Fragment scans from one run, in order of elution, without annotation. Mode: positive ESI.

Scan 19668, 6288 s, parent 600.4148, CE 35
mz, relative abundance
203.226, 4
207.156, 5
209.227, 6
221.150, 21
233.181, 6
237.188, 5
247.219, 6
281.213, 5
299.233, 7
352.329, 7
359.340, 4
373.195, 5
377.304, 5
441.386, 7
489.485, 4
507.413, 100
508.403, 29
520.430, 8
563.518, 10
564.477, 5
581.459, 48
582.506, 25

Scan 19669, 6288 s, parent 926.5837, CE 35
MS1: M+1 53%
mz, relative abundance
523.432, 21
535.399, 20
565.465, 26
627.623, 36
628.948, 24
635.563, 31
669.498, 22
727.633, 27
761.874, 27
767.660, 22
821.765, 17
835.740, 21
854.778, 25
861.554, 23
865.856, 28
866.729, 59
872.741, 19
879.621, 22
881.734, 36
890.332, 18
907.869, 100
909.023, 41

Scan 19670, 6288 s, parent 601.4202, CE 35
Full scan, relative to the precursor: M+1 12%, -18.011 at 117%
mz, relative abundance
207.210, 8
209.103, 6
221.031, 21
222.256, 10
237.167, 7
274.252, 6
286.319, 6
299.223, 5
325.266, 5
352.362, 17
365.372, 8
374.319, 5
392.239, 7
442.356, 6
490.559, 8
507.395, 26
508.418, 100
509.459, 14
520.407, 18
564.506, 13
582.549, 78
583.545, 26

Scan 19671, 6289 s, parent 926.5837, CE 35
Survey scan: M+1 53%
mz, relative abundance
307.237, 5
309.332, 7
458.559, 6
493.423, 12
511.408, 8
567.636, 13
569.446, 6
585.506, 100
615.255, 5
703.973, 7
712.991, 6
729.564, 10
747.603, 8
762.547, 8
771.562, 7
854.114, 8
866.938, 10
870.039, 8
880.749, 6
881.805, 9
908.733, 24
909.761, 16

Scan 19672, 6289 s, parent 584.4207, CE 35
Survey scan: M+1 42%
mz, relative abundance
187.098, 10
191.122, 13
221.149, 15
273.088, 11
274.911, 10
303.323, 11
349.403, 9
354.297, 13
375.349, 19
385.437, 12
403.303, 23
404.286, 13
405.343, 13
461.327, 11
491.503, 27
492.351, 26
525.579, 10
547.410, 14
548.482, 11
565.471, 100
566.533, 63
567.401, 12

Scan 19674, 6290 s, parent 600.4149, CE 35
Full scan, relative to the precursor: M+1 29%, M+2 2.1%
mz, relative abundance
207.159, 6
209.180, 7
221.077, 17
233.175, 6
234.819, 5
237.240, 6
281.266, 8
287.210, 5
325.233, 5
352.365, 7
359.381, 6
365.337, 5
377.385, 5
391.180, 7
401.484, 5
441.327, 7
507.410, 100
508.393, 33
520.342, 5
563.531, 11
581.469, 56
582.531, 21

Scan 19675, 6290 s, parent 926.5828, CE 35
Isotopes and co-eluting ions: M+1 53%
mz, relative abundance
323.230, 21
545.955, 18
547.576, 18
585.574, 19
597.694, 17
655.327, 27
659.489, 37
683.499, 19
685.576, 17
695.648, 25
699.155, 19
719.898, 18
733.377, 20
823.817, 18
826.888, 21
866.642, 37
867.680, 52
868.925, 25
879.884, 17
880.815, 36
907.614, 100
908.532, 20

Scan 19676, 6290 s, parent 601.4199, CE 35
mz, relative abundance
207.238, 5
221.061, 23
222.172, 8
233.183, 5
234.235, 5
237.109, 9
247.246, 6
299.298, 5
352.308, 19
365.379, 8
374.286, 5
378.385, 6
392.356, 7
442.436, 5
490.453, 5
507.372, 23
508.441, 100
509.501, 11
520.384, 20
564.489, 14
582.553, 75
583.522, 25

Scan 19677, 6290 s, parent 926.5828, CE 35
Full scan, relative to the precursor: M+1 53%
mz, relative abundance
403.700, 5
487.451, 5
511.790, 4
543.421, 4
567.716, 8
585.587, 100
612.321, 9
669.690, 9
671.642, 5
743.527, 10
745.392, 7
776.708, 4
797.760, 5
823.964, 5
827.443, 10
855.739, 4
856.880, 5
867.571, 5
881.621, 5
898.595, 8
908.720, 10
909.674, 17

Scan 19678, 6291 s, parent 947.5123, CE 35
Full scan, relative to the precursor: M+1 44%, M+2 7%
mz, relative abundance
559.755, 5
563.589, 5
564.642, 4
566.766, 5
600.572, 5
635.973, 7
652.544, 7
669.381, 100
697.488, 26
743.248, 4
785.508, 8
821.784, 5
833.585, 4
837.410, 6
842.104, 7
861.630, 5
868.583, 4
869.936, 6
889.475, 6
903.721, 8
928.616, 7
929.666, 11

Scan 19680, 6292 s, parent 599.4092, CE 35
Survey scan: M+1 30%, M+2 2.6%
mz, relative abundance
207.198, 4
209.119, 5
221.073, 14
233.174, 4
247.212, 4
281.241, 5
285.297, 3
289.198, 3
359.345, 3
364.376, 6
365.433, 3
373.324, 4
377.386, 6
391.389, 6
415.379, 3
441.322, 5
489.388, 5
493.464, 4
507.403, 100
563.578, 9
580.958, 10
581.568, 35

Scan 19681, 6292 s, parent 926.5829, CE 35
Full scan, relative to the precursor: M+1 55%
mz, relative abundance
413.366, 16
427.211, 16
493.427, 16
619.801, 17
643.706, 28
657.589, 39
685.182, 22
705.860, 18
728.984, 25
761.487, 25
768.006, 18
779.798, 21
782.002, 20
795.917, 20
815.725, 19
866.067, 22
867.913, 25
880.564, 27
881.717, 23
882.743, 20
907.938, 100
908.829, 33

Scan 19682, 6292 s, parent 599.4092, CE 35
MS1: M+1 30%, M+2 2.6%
mz, relative abundance
221.093, 22
222.161, 11
237.206, 10
281.210, 6
285.191, 6
286.273, 7
299.297, 7
325.176, 7
352.341, 18
365.361, 9
377.322, 11
378.424, 7
401.410, 6
494.491, 7
507.410, 30
508.436, 100
509.449, 14
520.383, 26
521.434, 8
564.497, 13
582.504, 93
583.582, 36

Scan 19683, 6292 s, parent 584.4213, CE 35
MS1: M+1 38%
mz, relative abundance
197.017, 19
206.980, 17
209.244, 20
211.215, 13
221.195, 15
223.266, 17
263.233, 16
279.290, 15
281.344, 15
319.169, 20
321.368, 19
335.410, 25
336.411, 25
337.344, 13
354.400, 49
427.288, 15
491.599, 57
492.375, 100
548.531, 14
565.487, 100
566.468, 60
567.419, 25

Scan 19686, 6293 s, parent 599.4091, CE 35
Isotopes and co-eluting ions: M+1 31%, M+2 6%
mz, relative abundance
209.238, 5
221.130, 18
233.176, 5
261.247, 3
273.150, 3
281.249, 5
299.291, 3
313.252, 3
359.278, 5
364.369, 3
377.348, 6
391.275, 6
401.368, 3
441.392, 6
489.516, 4
493.475, 4
507.485, 100
563.544, 10
581.450, 45

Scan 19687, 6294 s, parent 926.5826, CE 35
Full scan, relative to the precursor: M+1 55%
mz, relative abundance
441.756, 23
547.442, 23
609.350, 20
615.065, 24
617.592, 27
627.651, 21
629.435, 29
673.738, 24
681.062, 24
761.653, 23
791.568, 22
797.386, 21
810.178, 22
825.652, 28
851.774, 32
862.001, 28
866.141, 65
867.978, 31
883.776, 33
892.687, 27
907.813, 100
908.799, 48

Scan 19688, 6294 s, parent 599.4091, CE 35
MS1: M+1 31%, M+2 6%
mz, relative abundance
207.233, 6
209.152, 9
221.064, 25
222.210, 9
237.173, 9
287.293, 6
325.292, 9
352.347, 23
365.352, 10
378.372, 8
392.472, 7
442.367, 8
454.408, 6
490.491, 6
494.323, 7
507.447, 19
508.463, 100
509.407, 21
520.472, 24
564.471, 14
582.477, 88
583.616, 34

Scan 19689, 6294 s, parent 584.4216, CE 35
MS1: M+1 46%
mz, relative abundance
175.184, 14
199.022, 16
209.223, 25
221.107, 19
235.217, 14
237.246, 20
249.217, 17
289.239, 14
303.225, 14
321.380, 17
331.279, 14
353.323, 16
354.317, 70
403.165, 18
415.464, 18
492.439, 100
535.393, 16
547.555, 19
548.627, 28
565.476, 83
566.447, 68
567.289, 31

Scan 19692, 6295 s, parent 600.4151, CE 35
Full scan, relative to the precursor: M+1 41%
mz, relative abundance
207.217, 6
209.192, 7
221.077, 21
233.189, 6
237.243, 8
281.294, 8
286.177, 4
287.204, 7
299.260, 7
352.374, 10
364.439, 6
365.337, 5
373.323, 7
391.418, 10
441.291, 12
507.435, 100
508.463, 38
520.440, 8
563.538, 12
564.625, 6
581.583, 68
582.551, 19

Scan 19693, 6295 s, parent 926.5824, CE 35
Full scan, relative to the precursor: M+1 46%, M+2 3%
mz, relative abundance
269.225, 26
585.723, 34
595.374, 26
637.427, 29
735.778, 29
745.748, 33
775.902, 36
791.621, 28
807.920, 33
811.615, 54
825.795, 41
836.843, 28
837.844, 48
866.076, 100
867.318, 38
868.446, 52
869.105, 31
879.883, 52
881.567, 58
892.760, 25
907.686, 93
908.966, 56

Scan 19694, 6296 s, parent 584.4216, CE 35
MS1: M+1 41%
mz, relative abundance
197.110, 10
221.182, 14
293.054, 10
337.356, 11
354.228, 45
357.182, 14
375.671, 11
403.104, 15
446.490, 11
474.344, 13
491.417, 41
492.404, 74
503.653, 11
509.548, 14
520.377, 15
537.844, 15
538.932, 11
547.571, 15
548.601, 18
565.471, 100
566.490, 35
567.415, 15

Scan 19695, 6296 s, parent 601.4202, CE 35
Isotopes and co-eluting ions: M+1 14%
mz, relative abundance
207.026, 5
209.160, 7
221.080, 22
222.112, 8
237.285, 7
299.208, 8
325.239, 7
352.403, 21
365.344, 8
374.326, 6
378.277, 8
392.409, 7
416.388, 5
442.365, 5
494.534, 7
507.433, 24
508.456, 100
509.537, 9
520.353, 26
564.469, 16
582.481, 83
583.534, 26

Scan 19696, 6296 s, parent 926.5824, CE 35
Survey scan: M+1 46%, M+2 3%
mz, relative abundance
335.278, 8
367.421, 4
493.466, 10
535.259, 5
567.516, 15
579.655, 4
585.468, 100
627.509, 5
648.482, 4
701.855, 5
711.935, 7
729.446, 8
746.548, 4
796.904, 5
838.849, 5
866.841, 8
867.566, 6
869.636, 5
881.756, 5
883.644, 8
908.934, 14
909.633, 14

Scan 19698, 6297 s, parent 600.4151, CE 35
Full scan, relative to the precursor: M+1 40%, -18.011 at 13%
mz, relative abundance
203.135, 4
207.096, 6
209.130, 5
221.157, 25
233.228, 6
237.262, 5
325.328, 5
352.346, 6
359.344, 4
364.313, 6
365.354, 6
377.313, 6
391.215, 8
415.371, 4
441.425, 9
489.491, 4
493.464, 5
507.385, 100
508.402, 33
563.468, 13
581.477, 57
582.438, 21

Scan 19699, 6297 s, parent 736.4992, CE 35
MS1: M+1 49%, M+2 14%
mz, relative abundance
447.541, 40
451.553, 40
454.425, 43
483.561, 55
522.649, 62
523.528, 71
524.525, 98
557.801, 43
563.509, 58
575.566, 43
576.644, 38
591.974, 45
622.683, 45
661.394, 39
672.336, 57
675.509, 41
677.275, 60
677.923, 74
690.921, 77
699.553, 40
717.766, 100
718.741, 91

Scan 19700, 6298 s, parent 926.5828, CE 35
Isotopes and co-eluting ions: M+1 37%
mz, relative abundance
323.170, 25
327.181, 19
359.236, 22
550.738, 40
557.691, 27
594.956, 20
679.914, 28
711.615, 25
726.659, 22
753.852, 29
772.736, 20
823.261, 19
825.821, 33
826.850, 21
849.660, 25
865.489, 49
866.214, 22
867.520, 52
868.466, 40
881.841, 33
908.709, 100
909.971, 21

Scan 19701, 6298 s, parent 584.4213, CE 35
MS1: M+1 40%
mz, relative abundance
265.190, 11
275.291, 12
321.272, 13
323.396, 12
335.336, 13
354.298, 20
385.199, 12
415.283, 12
423.291, 11
445.367, 12
451.360, 18
461.542, 12
491.484, 38
492.471, 70
509.517, 11
520.279, 19
525.557, 28
538.220, 21
539.942, 14
565.513, 100
566.451, 62
567.386, 21

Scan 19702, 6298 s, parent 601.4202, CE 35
mz, relative abundance
221.185, 26
222.131, 13
237.107, 14
247.299, 9
274.277, 7
286.352, 7
325.366, 8
352.305, 22
377.464, 7
378.317, 8
392.427, 10
442.422, 7
490.459, 7
507.611, 30
508.455, 90
509.536, 21
520.347, 25
521.472, 8
564.506, 20
565.505, 8
582.521, 100
583.562, 34

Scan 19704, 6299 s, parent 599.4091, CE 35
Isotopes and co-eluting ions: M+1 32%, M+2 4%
mz, relative abundance
207.249, 4
209.121, 3
221.202, 18
233.178, 5
281.287, 8
287.298, 3
299.217, 4
311.220, 4
364.315, 5
377.343, 5
391.294, 5
415.391, 5
441.398, 4
489.541, 5
493.521, 5
507.409, 100
563.589, 8
581.413, 46

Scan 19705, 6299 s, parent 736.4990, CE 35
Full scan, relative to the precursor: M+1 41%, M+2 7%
mz, relative abundance
289.360, 16
337.125, 18
419.404, 17
447.903, 16
453.307, 51
454.486, 29
519.585, 15
523.315, 45
561.490, 23
563.554, 40
565.546, 25
602.728, 32
616.900, 26
661.985, 17
673.910, 13
674.751, 16
677.191, 27
690.913, 39
691.684, 27
700.424, 14
717.705, 100
718.824, 35

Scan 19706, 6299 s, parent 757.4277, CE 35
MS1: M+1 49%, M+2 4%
mz, relative abundance
331.292, 21
407.170, 14
408.924, 14
456.242, 21
465.304, 13
469.284, 23
477.240, 14
499.585, 22
507.324, 100
569.492, 15
589.298, 19
599.681, 34
627.802, 15
646.087, 20
669.331, 20
682.384, 25
683.182, 16
696.925, 15
699.563, 60
710.714, 16
738.578, 27
739.547, 53

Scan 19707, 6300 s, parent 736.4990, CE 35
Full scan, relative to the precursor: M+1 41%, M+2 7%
mz, relative abundance
434.860, 9
481.315, 11
485.655, 11
489.958, 13
507.313, 10
509.580, 8
524.836, 9
525.538, 16
553.433, 13
567.409, 14
591.362, 11
595.596, 9
603.311, 12
645.920, 10
646.701, 11
663.409, 15
679.897, 12
693.724, 9
709.510, 9
718.149, 12
718.796, 29
719.641, 100

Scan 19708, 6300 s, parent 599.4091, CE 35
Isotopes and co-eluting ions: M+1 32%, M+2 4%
mz, relative abundance
209.133, 7
221.162, 20
222.246, 14
233.194, 7
237.156, 9
287.297, 8
299.207, 7
300.278, 7
365.298, 10
391.301, 7
392.336, 10
415.465, 7
442.437, 7
490.503, 8
507.575, 30
508.480, 100
509.483, 20
520.361, 24
521.406, 7
564.583, 14
582.494, 77
583.466, 36

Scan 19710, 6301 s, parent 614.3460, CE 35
mz, relative abundance
216.240, 8
277.883, 17
304.141, 6
327.395, 13
377.767, 9
385.244, 8
394.349, 9
407.405, 17
410.181, 5
418.452, 14
441.326, 16
469.356, 4
507.571, 6
535.622, 25
536.589, 55
552.292, 13
555.278, 7
571.442, 13
577.012, 26
586.477, 24
595.475, 100
596.340, 62

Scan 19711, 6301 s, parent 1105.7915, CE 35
mz, relative abundance
870.261, 100
1063.336, 87

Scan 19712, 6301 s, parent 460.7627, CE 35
mz, relative abundance
163.076, 9
168.886, 8
188.973, 18
192.971, 79
208.922, 28
227.222, 17
254.916, 7
348.358, 19
349.358, 10
355.378, 18
361.335, 30
369.356, 7
381.446, 12
393.414, 24
404.318, 100
415.476, 9
442.463, 53

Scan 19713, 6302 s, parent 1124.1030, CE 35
mz, relative abundance
1005.617, 74
1045.892, 100

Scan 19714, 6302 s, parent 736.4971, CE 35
mz, relative abundance
271.097, 36
440.127, 76
467.538, 65
502.597, 78
552.342, 80
557.558, 38
651.172, 53
705.180, 100

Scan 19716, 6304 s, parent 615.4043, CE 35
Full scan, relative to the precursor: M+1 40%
mz, relative abundance
221.249, 12
233.107, 8
271.122, 5
275.079, 5
285.177, 4
289.255, 4
291.196, 5
297.191, 4
299.201, 10
311.170, 7
312.339, 5
315.341, 4
321.336, 4
363.262, 5
377.315, 7
378.313, 5
389.336, 9
505.456, 7
523.414, 100
579.577, 11
597.489, 60
605.878, 5

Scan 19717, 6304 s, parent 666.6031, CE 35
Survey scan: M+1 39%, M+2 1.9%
mz, relative abundance
304.009, 28
339.244, 34
391.311, 21
444.144, 44
501.152, 22
524.795, 23
541.818, 50
591.176, 18
604.280, 31
607.809, 100
624.866, 32
627.545, 16
633.145, 22
634.581, 16
635.527, 19
644.559, 19
648.034, 33
648.719, 53
651.099, 42
654.791, 85
656.719, 40
657.833, 46

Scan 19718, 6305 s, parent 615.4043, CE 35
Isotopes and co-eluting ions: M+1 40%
mz, relative abundance
197.177, 8
213.112, 4
221.220, 9
233.174, 6
247.236, 4
249.088, 4
261.267, 7
286.265, 20
287.342, 14
297.367, 8
353.423, 5
363.389, 4
377.196, 9
378.372, 7
389.296, 10
407.398, 5
505.592, 5
523.382, 100
524.556, 38
579.529, 12
597.398, 36
598.469, 25

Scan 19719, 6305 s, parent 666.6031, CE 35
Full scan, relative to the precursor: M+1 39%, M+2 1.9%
mz, relative abundance
279.102, 10
280.838, 12
329.304, 17
353.219, 12
379.126, 15
414.363, 13
429.121, 16
445.064, 44
482.399, 24
503.184, 11
524.170, 31
602.270, 10
609.453, 24
613.427, 12
625.616, 30
635.693, 12
640.040, 13
642.675, 18
644.909, 31
649.533, 100
652.415, 34
662.564, 14

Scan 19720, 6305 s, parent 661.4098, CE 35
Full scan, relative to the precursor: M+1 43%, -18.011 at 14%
mz, relative abundance
215.039, 15
227.244, 34
246.813, 19
251.240, 21
269.225, 18
317.055, 36
333.976, 18
345.374, 25
349.310, 18
363.152, 21
434.373, 16
519.928, 24
541.128, 18
561.717, 22
569.546, 27
579.633, 18
608.250, 18
615.300, 100
633.766, 33
642.754, 27
643.467, 90
653.393, 16

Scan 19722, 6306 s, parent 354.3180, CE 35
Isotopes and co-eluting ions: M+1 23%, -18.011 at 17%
mz, relative abundance
267.110, 24
285.069, 3
313.205, 100
331.038, 51

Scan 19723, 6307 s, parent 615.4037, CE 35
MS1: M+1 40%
mz, relative abundance
221.226, 11
223.263, 11
286.324, 20
347.242, 5
377.460, 13
389.386, 5
439.406, 5
505.477, 9
509.365, 5
523.471, 100
557.059, 5
564.896, 9
569.521, 5
573.564, 13
578.960, 6
588.647, 5
591.707, 7
593.669, 10
596.656, 16
597.530, 77
606.153, 10
607.104, 6

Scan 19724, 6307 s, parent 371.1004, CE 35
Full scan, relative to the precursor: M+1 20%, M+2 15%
mz, relative abundance
329.956, 3
355.101, 100

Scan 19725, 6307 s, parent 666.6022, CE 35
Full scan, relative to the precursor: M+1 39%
mz, relative abundance
366.778, 16
411.446, 19
413.286, 22
423.264, 15
445.057, 42
453.783, 16
487.160, 12
499.753, 17
503.824, 13
604.448, 13
620.092, 19
621.464, 14
623.667, 15
624.753, 35
631.013, 13
634.922, 23
646.877, 12
648.301, 100
649.311, 22
651.333, 29
657.005, 39
657.642, 28

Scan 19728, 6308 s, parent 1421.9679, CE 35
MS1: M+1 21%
mz, relative abundance
765.934, 4
846.037, 3
866.119, 9
867.076, 3
878.244, 5
958.153, 5
966.051, 5
978.090, 29
1058.159, 4
1066.127, 3
1078.067, 32
1078.989, 6
1090.134, 59
1178.230, 20
1190.105, 92
1191.086, 6
1290.079, 100
1291.126, 6

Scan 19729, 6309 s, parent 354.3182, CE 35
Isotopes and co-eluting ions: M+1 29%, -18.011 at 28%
mz, relative abundance
267.026, 16
284.957, 3
295.272, 5
313.117, 100
326.328, 5
331.060, 40

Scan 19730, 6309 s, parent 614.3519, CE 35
mz, relative abundance
527.044, 20
533.916, 23
535.386, 19
553.725, 17
562.160, 30
567.818, 17
569.017, 58
570.364, 32
572.657, 84
573.574, 63
586.548, 19
589.636, 18
590.768, 62
592.785, 46
593.657, 41
595.445, 58
596.263, 94
597.191, 25
599.376, 19
601.038, 20
604.967, 100
606.029, 27

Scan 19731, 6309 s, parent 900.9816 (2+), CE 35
mz, relative abundance
412.357, 11
503.317, 11
652.902, 7
657.628, 13
720.148, 8
748.835, 18
770.492, 7
783.226, 11
786.137, 13
791.422, 27
808.388, 10
816.121, 10
843.945, 7
855.088, 10
862.242, 8
870.568, 8
872.945, 11
880.449, 100
882.393, 36
883.383, 27
884.344, 13
889.651, 15

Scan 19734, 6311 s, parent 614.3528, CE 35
mz, relative abundance
412.390, 13
428.478, 16
473.837, 12
498.399, 13
525.058, 8
525.793, 9
564.653, 10
567.830, 22
568.808, 15
570.570, 36
572.619, 100
573.559, 19
578.307, 17
586.795, 9
587.499, 9
590.844, 27
592.709, 29
593.577, 20
594.341, 9
595.560, 33
596.343, 34
597.032, 25

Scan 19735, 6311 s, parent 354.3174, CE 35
mz, relative abundance
267.103, 11
295.267, 6
313.071, 100
313.935, 10
326.350, 7
330.248, 4
331.023, 34
335.937, 6
336.867, 4
338.052, 5
339.110, 5

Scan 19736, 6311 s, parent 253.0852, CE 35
mz, relative abundance
106.984, 8
129.043, 16
145.012, 17
151.030, 89
171.089, 7
173.027, 9
179.201, 8
183.086, 8
185.164, 7
197.110, 17
209.083, 10
210.092, 13
211.930, 87
213.001, 18
223.803, 19
225.044, 100
226.091, 13
229.793, 16
232.768, 10
234.855, 53
236.001, 13
238.175, 24

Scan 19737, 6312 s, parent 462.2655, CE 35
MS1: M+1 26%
mz, relative abundance
175.053, 6
193.040, 13
207.062, 22
208.094, 18
212.131, 4
223.152, 3
225.071, 8
241.186, 5
281.261, 5
294.722, 4
309.253, 6
319.267, 29
337.348, 100
352.421, 3
381.743, 4
420.845, 19
443.970, 7
445.544, 7

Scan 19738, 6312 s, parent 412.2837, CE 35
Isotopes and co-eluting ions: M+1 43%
mz, relative abundance
158.019, 3
173.997, 4
213.146, 4
227.164, 4
319.335, 26
337.316, 100
366.161, 16
367.338, 4
368.173, 6
369.233, 3
370.801, 11
371.798, 3
384.202, 4
385.170, 3
394.128, 55
395.195, 37

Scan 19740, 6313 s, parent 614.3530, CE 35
mz, relative abundance
425.258, 14
489.409, 13
501.466, 16
554.552, 19
562.922, 18
567.543, 42
568.400, 27
569.204, 16
570.153, 36
570.848, 21
571.775, 29
572.721, 100
573.779, 66
586.479, 24
590.686, 90
593.350, 90
595.757, 42
596.421, 84
597.139, 34
598.849, 27
599.823, 15
604.868, 24

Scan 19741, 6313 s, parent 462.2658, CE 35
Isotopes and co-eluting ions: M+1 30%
mz, relative abundance
191.047, 4
193.072, 19
194.070, 4
207.010, 14
207.981, 5
209.113, 7
225.066, 6
227.170, 4
241.273, 3
309.260, 4
319.306, 29
337.300, 100
420.779, 13
421.840, 3
438.835, 4
443.724, 7
444.674, 5

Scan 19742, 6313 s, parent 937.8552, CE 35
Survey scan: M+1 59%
mz, relative abundance
368.319, 28
417.218, 41
435.337, 45
474.225, 35
554.531, 29
589.651, 30
685.765, 29
839.499, 36
857.612, 45
877.868, 46
884.048, 58
894.869, 28
896.828, 27
902.060, 92
910.695, 42
914.545, 85
917.654, 71
918.970, 95
919.986, 72
920.624, 28
922.961, 98
928.145, 100

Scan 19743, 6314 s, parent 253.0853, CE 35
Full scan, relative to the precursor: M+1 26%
mz, relative abundance
129.009, 8
151.041, 76
169.057, 7
172.989, 14
177.146, 6
197.057, 26
208.959, 13
210.050, 11
211.238, 26
211.964, 65
213.032, 6
220.991, 7
223.935, 15
225.193, 100
226.006, 15
229.970, 11
234.900, 84
236.058, 8
237.049, 10
238.208, 22
239.191, 6
243.982, 8

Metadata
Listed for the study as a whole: Petroselinum crispum, blank sample
Acquired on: LTQ-FT (Thermo Fisher Scientific)
Sample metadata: cultivar: Paramount; treatment: cultivation shelf grown, 15N labeled; tissue: shoot; organism: Petroselinum crispum
Data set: LC-MS analysis of parsley
